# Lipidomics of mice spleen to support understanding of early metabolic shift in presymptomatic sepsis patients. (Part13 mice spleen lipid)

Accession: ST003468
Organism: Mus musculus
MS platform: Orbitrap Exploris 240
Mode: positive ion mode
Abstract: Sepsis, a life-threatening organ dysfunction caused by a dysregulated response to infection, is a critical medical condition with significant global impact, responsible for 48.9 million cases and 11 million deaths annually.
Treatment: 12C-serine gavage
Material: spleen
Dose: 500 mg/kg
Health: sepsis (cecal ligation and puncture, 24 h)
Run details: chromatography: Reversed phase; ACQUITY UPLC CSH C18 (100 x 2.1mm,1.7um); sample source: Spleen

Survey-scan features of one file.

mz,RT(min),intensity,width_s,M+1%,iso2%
728.230,10.31,4.1e6,9,67,48
1065.133,10.32,5.6e5,11,101,97
796.182,10.36,5.4e5,4,-,-
1149.306,10.37,4.9e5,7,-,-
764.234,10.37,4.6e5,5,-,-
802.284,10.38,3.0e6,7,78,64
1135.198,10.38,8.0e5,7,-,-
817.301,10.38,5.0e5,5,-,-
848.235,10.38,4.9e5,4,-,-
760.237,10.39,2.7e6,17,59,49
890.283,10.39,2.0e6,9,-,-
1164.229,10.39,2.0e6,8,-,-
1132.201,10.39,1.1e6,7,96,-
867.248,10.39,9.5e5,5,-,-
752.559,10.39,6.6e5,3,-,-
849.237,10.39,6.5e5,2,-,-
876.266,10.40,4.4e6,9,-,-
983.315,10.40,1.8e6,6,95,-
1110.167,10.40,5.9e5,4,-,-
855.149,10.41,6.4e6,7,66,57
763.235,10.41,1.1e6,7,-,-
931.204,10.41,5.2e5,5,-,-
1104.171,10.42,5.3e6,10,89,100
877.268,10.42,4.2e6,8,77,45
744.260,10.42,1.9e6,13,71,-
840.173,10.42,1.7e6,7,-,-
841.172,10.42,1.4e6,6,-,-
891.213,10.42,9.1e5,3,-,-
1160.232,10.43,4.5e6,7,92,81
926.252,10.43,3.0e6,5,-,-
982.313,10.43,2.2e6,8,-,-
892.285,10.43,1.9e6,8,-,-
1165.230,10.43,1.4e6,4,-,-
954.281,10.43,1.2e6,6,94,-
928.250,10.45,2.5e6,10,-,-
860.236,10.45,2.4e6,8,-,-
891.283,10.45,1.8e6,7,-,-
281.051,10.45,1.6e6,14,-,-
999.396,10.47,5.9e6,4,-,-
861.236,10.47,2.4e6,12,-,-
791.539,10.47,1.7e6,13,-,-
285.010,10.48,4.8e6,10,-,-
1039.315,10.48,4.5e6,13,-,-
225.043,10.48,2.7e6,11,-,-
361.026,10.48,1.9e6,12,-,-
719.578,10.48,1.7e6,13,-,-
839.173,10.48,1.7e6,10,-,-
746.259,10.48,1.3e6,6,-,-
372.102,10.48,1.3e6,6,-,-
301.059,10.48,1.2e6,7,-,-
1022.217,10.49,5.8e6,12,62,-
357.067,10.49,2.0e6,8,-,-
250.076,10.49,1.9e6,12,-,-
1051.300,10.49,1.6e6,10,-,-
1044.334,10.50,4.5e6,12,-,-
999.113,10.50,3.9e6,9,95,-
249.826,10.50,1.9e6,12,-,-
341.018,10.50,1.7e6,12,-,-
249.568,10.50,1.6e6,11,-,-
1049.301,10.50,1.6e6,5,-,-
1055.426,10.50,1.5e6,12,-,-
249.946,10.50,9.2e5,6,-,-
203.086,10.51,5.1e6,14,-,-
718.575,10.51,4.5e6,10,-,-
429.089,10.51,2.9e6,10,-,-
227.022,10.51,1.7e6,11,-,-
1024.304,10.51,1.7e6,12,-,-
250.068,10.51,1.6e6,10,-,-
227.449,10.51,1.6e6,11,-,-
344.976,10.51,1.6e6,10,-,-
269.978,10.51,1.4e6,5,-,-
266.999,10.51,1.3e6,6,-,-
268.978,10.52,5.6e6,11,-,-
1025.301,10.52,4.7e6,12,-,-
249.577,10.52,2.7e6,11,-,-
1024.216,10.52,2.2e6,11,-,-
415.037,10.52,2.2e6,11,-,-
998.076,10.52,2.1e6,14,-,-
790.536,10.53,3.5e6,12,-,-
445.120,10.53,2.5e6,11,-,-
1045.331,10.53,2.2e6,13,-,-
1001.463,10.53,2.1e6,7,-,-
430.089,10.53,1.5e6,12,-,-
519.139,10.53,1.0e6,5,-,-
371.101,10.54,3.6e6,12,-,-
983.266,10.54,2.4e6,10,-,-
1012.305,10.54,2.4e6,14,93,-
250.325,10.54,1.7e6,10,-,-
249.818,10.54,1.5e6,14,-,-
308.026,10.55,2.9e6,12,-,-
1001.112,10.55,2.3e6,14,-,-
270.975,10.55,1.2e6,5,-,-
750.559,10.56,6.5e6,9,62,-
360.029,10.56,2.2e6,13,-,-
1342.927,10.57,6.3e6,7,92,44
223.064,10.57,8.9e5,10,-,-
744.553,10.58,3.5e6,15,-,-
706.496,10.58,3.3e6,10,59,-
721.507,10.58,1.6e6,8,-,-
812.519,10.58,1.1e6,4,-,-
